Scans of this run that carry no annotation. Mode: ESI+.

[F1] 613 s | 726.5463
strong (>30%): 339.2864 337.2725 666.4820 542.4919
medium (5-30%): 184.0739 585.5273 589.5565 363.2895 392.2928 667.4862 726.5537 543.4955 587.5317 146.9814 338.2739 361.2728 308.2917 586.5251 340.2914 305.2835 390.2740 265.2477

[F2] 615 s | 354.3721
strong (>30%): 354.3694 284.2926
medium (5-30%): 285.2910 158.1549 121.0609 172.1724 184.0757 242.2396 116.0154 96.0823 214.2147 102.0877 74.0668 140.0390 109.0996 121.0868
weak (<5%): 286.3009 88.0704 265.2705 255.0823 324.3219 123.1165

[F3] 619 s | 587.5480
strong (>30%): 587.5496
medium (5-30%): 109.1003 120.0840 263.1317 183.0633 585.4791 161.0012 470.3839 219.1349 221.1107 249.1092 324.1603 193.0853 314.1612 383.2917 353.1960 185.0979 268.2575
weak (<5%): 184.0741 197.1201 520.3605 530.4236

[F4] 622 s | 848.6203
strong (>30%): 184.0727 506.4930
medium (5-30%): 250.2510 507.4939 789.5836 264.2682 488.4775 790.5779 830.6019 791.5840 185.0781 146.9816 831.6058
weak (<5%): 251.2547 643.6000 644.6067 792.5900 476.4851 846.6368 793.6051 668.5484 269.2681

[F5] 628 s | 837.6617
strong (>30%): 184.0723
medium (5-30%): 835.6591 776.6031 652.5928 361.2727 362.2758 777.5940 651.5200 834.6567 778.6116 655.5586 389.3065 834.6198 653.5602 695.6207 207.9970
weak (<5%): 475.3741 775.5215 777.5337 177.1207 474.3665 747.4890

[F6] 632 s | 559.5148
strong (>30%): 559.5135
weak (<5%): 255.1203 180.1168 479.3031 139.0804 202.0910 155.1060 135.0789 464.3716 123.0392 123.0607 137.1327 191.1487 184.0711 109.1455 238.1413 403.4972 305.1763 218.1567 331.2847 557.5126 309.1494

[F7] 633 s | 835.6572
strong (>30%): 184.0724
medium (5-30%): 361.2707 835.6639 833.6589 776.5914 832.6606 652.5936 695.6313 832.5908 833.6098 146.9822 777.6122 773.4956 693.6116 203.1780 474.3791 778.6060 184.1428 653.5333 651.5239 653.6113 747.5016

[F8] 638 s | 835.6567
strong (>30%): 184.0729
medium (5-30%): 832.6682 185.0753 361.2749 776.5925 86.0951 362.2820 652.5923 832.5795 833.6768 146.9831 693.6141 389.3083 779.6138 777.5943 653.6025 651.5300 775.5312
weak (<5%): 745.4641 833.6261 833.5864 189.1691

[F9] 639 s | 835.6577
strong (>30%): 184.0722
medium (5-30%): 835.6701 832.6538 361.2701 833.6644 185.0754 832.6942 652.6019 146.9831 776.5913 833.5894 695.6312 186.0751 363.2843 651.5158 832.5909
weak (<5%): 777.6033 653.5568 747.5234 650.5157 389.3031 649.5161

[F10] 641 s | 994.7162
strong (>30%): 994.7127
medium (5-30%): 992.6877 184.0768 725.4462 543.2573 515.3892 179.1035 792.5814 733.5190 556.5314
weak (<5%): 561.4216 790.5760 193.1167 738.5519 203.1842 680.4609 631.4196 795.6244 800.6668 875.5931 780.5482 545.4085

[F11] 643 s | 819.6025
strong (>30%): 184.0730
medium (5-30%): 816.5847 757.5152 759.5322 763.5542 758.5192 146.9808 817.5941 819.5991 185.0756 760.5342 761.5384
weak (<5%): 86.0953 633.5323 613.5546 764.5576 635.5398 762.5293 634.5291

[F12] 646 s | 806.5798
strong (>30%): 184.0722
medium (5-30%): 146.9809 625.5159 749.5052 264.2657 806.5699 337.2724 747.5068 389.3059 185.0779 748.4957
weak (<5%): 623.4954 804.5754 361.2689 390.3010 186.0770 750.5160 207.9985 802.6568 627.5280 626.5275 603.5312

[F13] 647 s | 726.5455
strong (>30%): 339.2885 337.2742 184.0718
medium (5-30%): 542.4899 666.4833 543.4928 392.2973 338.2725 185.0734 585.5204 307.2979 667.4846 181.0832 365.3063 681.4750 589.5520 340.2917 146.9789 723.5330 279.2664 351.1774 120.9672

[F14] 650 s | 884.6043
strong (>30%): 184.0725 884.6028
medium (5-30%): 882.7288 880.7015 881.7071 185.0794
weak (<5%): 186.0861 557.5338 538.5159 320.2309 881.7684 305.9815 485.1923 153.0919 150.1349 487.3982 249.1517 556.5290 251.1232 817.5845 463.0811 364.2761

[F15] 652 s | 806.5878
strong (>30%): 184.0728
medium (5-30%): 146.9814 749.5052 625.5137 185.0765 186.0765 361.2715 264.2650 337.2737 389.3052
weak (<5%): 121.1004 747.4808 750.5110 623.5054 603.5441 804.5795 164.0049 626.5189 667.5974 751.5258 624.5118 207.9928

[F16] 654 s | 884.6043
strong (>30%): 884.6070 184.0728
weak (<5%): 882.7335 185.0733 880.7120 882.4994 881.7129 186.0750 854.1367 816.5827 123.0805 437.3843 822.6422 173.1151 821.6273 86.1157 578.5039 147.1152 817.6058 281.2176 461.3079 383.1467

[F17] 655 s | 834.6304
strong (>30%): 184.0734
medium (5-30%): 361.2693 185.0743 776.5939 832.5901 834.6208
weak (<5%): 830.6867 831.7021 777.5773 146.9792 773.5007 186.0791 832.7040 171.1125 775.5402 652.5974 774.5112 649.5173 695.6304 390.3055 693.6168 251.1230

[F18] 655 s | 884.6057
strong (>30%): 884.6067
medium (5-30%): 184.0737
weak (<5%): 185.0764 882.7233 880.7222 881.7187 124.9984 173.1529 556.5266 118.0859 196.0708 822.6129 821.6342 123.0804 879.6923 97.0646 269.1313 295.1318 241.1854 881.5831 235.1348 255.1229

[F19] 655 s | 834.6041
strong (>30%): 184.0729
medium (5-30%): 185.0776 361.2715 776.5994
weak (<5%): 832.5690 831.6816 830.6954 649.5180 832.6145 389.3056 652.6025 164.9938 832.6690 775.5235 186.0803 146.9831 777.6017 773.5054 475.3853 361.3510 457.3517 648.4974

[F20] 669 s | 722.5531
strong (>30%): 184.0724 722.5486
medium (5-30%): 185.0752
weak (<5%): 720.5800

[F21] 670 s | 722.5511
strong (>30%): 184.0723 722.5516
medium (5-30%): 185.0751
weak (<5%): 720.5665 542.4947

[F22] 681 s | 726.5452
strong (>30%): 339.2875 337.2697 542.4901
medium (5-30%): 667.4871 184.0727 585.5258 253.1020 681.4853 361.2710 119.0840 562.5172 682.4796 666.4950 390.2758 113.0609 392.2870 543.4980 583.5060 723.5612 201.1656 723.5034 364.2519

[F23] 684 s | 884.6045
strong (>30%): 884.6048 184.0729
weak (<5%): 880.7006 882.7133 185.0798 120.0581 283.0186 569.9814 881.7042 389.2392 388.2953 137.0620 572.4237 169.0821 546.5221 183.0098 407.3087 826.5666 265.2691 309.1626 519.2459 146.9798

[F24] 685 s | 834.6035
strong (>30%): 184.0730
medium (5-30%): 834.6023 832.5679 361.2736 207.9996 776.5927 652.5932 146.9813
weak (<5%): 777.5961 650.5252 832.6719 185.0763 649.5066 653.6022 235.1429 654.5945 211.0917 548.4063 831.6830 745.4747 773.5029 389.2986

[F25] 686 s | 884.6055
strong (>30%): 884.6040 184.0726
medium (5-30%): 882.7257
weak (<5%): 881.7195 185.0772 880.6901 146.9803 179.0730 485.2751 483.2946 224.0975 423.1878 461.2752 459.2133 454.1935 83.0856 311.1076 405.1559 137.1324 335.1835 282.2575 688.4023

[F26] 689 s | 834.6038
strong (>30%): 184.0732
medium (5-30%): 361.2751 185.0781 834.5922 776.5898 832.5952 651.5338 775.5303
weak (<5%): 652.6094 773.5109 777.5907 649.5186 146.9836 629.5465 652.5235 647.4995 831.5504 831.6111 695.6193 778.5989 388.2988 790.5652

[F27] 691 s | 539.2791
strong (>30%): 262.2523 263.2532
medium (5-30%): 282.2764 250.2567 281.2596 237.1097 280.2635 537.3306 109.1008 265.1382 181.0816 256.2589 251.1381 537.2869 177.1235 95.0899 299.3100 437.3162 249.1481 239.2419 277.1865 493.3502

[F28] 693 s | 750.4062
strong (>30%): 184.0729 709.3796 711.3763
medium (5-30%): 710.3812 361.2707 185.0772 606.5594 712.3825 605.5479 164.0075
weak (<5%): 709.5214 611.5245 392.2901 748.5146 387.2867 307.2949 362.2721 186.0822 393.3046

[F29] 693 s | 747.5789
strong (>30%): 184.0725
medium (5-30%): 709.3825 605.5491 185.0770 606.5535 710.3786
weak (<5%): 711.3734

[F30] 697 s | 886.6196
strong (>30%): 884.6065 886.6196 184.0714
medium (5-30%): 883.7395 137.0582 884.7385 882.7223 185.0754 197.0740
weak (<5%): 757.5081 828.5753 146.1226 882.5098 619.5874 483.2651 699.5507 199.0267 224.1372 383.1325 506.3431 513.2978 583.5474

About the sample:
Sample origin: Homo sapiens
Instrument: maXis
Sample: material: sputum; clinical group: cystic fibrosis; method: Bruker maXis Impact II, C18 reversed-phase LC-MS/MS; extract: ethyl acetate and methanol
Title: Longitudinal CF Sputum Samples
